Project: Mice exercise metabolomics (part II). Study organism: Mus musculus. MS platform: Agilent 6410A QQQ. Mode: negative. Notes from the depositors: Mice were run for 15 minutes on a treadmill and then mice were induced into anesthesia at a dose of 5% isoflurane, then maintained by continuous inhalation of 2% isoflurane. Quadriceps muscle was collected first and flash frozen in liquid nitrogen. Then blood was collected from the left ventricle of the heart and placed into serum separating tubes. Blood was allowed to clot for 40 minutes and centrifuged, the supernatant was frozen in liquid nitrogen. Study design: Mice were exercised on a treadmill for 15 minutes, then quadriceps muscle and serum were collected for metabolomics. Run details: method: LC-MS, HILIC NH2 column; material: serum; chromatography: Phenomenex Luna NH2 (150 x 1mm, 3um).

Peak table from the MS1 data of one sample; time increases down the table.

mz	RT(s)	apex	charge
235.186	1879	1.3e3	-
227.208	1879	1.3e3	-
250.048	1879	1.0e3	-
314.914	1879	8.6e2	-
130.999	1879	8.1e2	-
177.047	1881	1.5e3	-
209.941	1882	1.7e3	-
225.086	1882	9.5e2	-
284.277	1882	7.6e2	-
197.815	1883	1.4e3	-
255.827	1883	8.0e2	-
257.932	1883	7.6e2	-
209.938	1884	1.4e3	-
327.021	1884	1.1e3	-
250.984	1884	1.1e3	-
174.061	1884	8.1e2	-
233.928	1886	2.0e3	-
195.815	1886	1.7e3	-
211.067	1886	8.5e2	-
316.068	1886	7.7e2	-
265.150	1888	1.0e3	-
289.913	1888	8.1e2	-
256.237	1889	1.4e3	-
160.845	1889	8.4e2	-
234.925	1890	1.9e3	-
293.180	1890	7.9e2	-
194.908	1891	2.1e3	-
248.045	1891	2.0e3	-
227.202	1891	1.2e3	-
255.824	1891	8.3e2	-
209.070	1892	1.6e3	-
199.807	1892	9.4e2	-
311.913	1892	7.7e2	-
341.036	1894	9.0e2	-
241.220	1894	8.1e2	-
180.995	1894	7.8e2	-
130.996	1895	9.9e2	-
332.917	1895	9.6e2	-
312.911	1896	1.8e3	-
253.019	1897	9.7e2	-
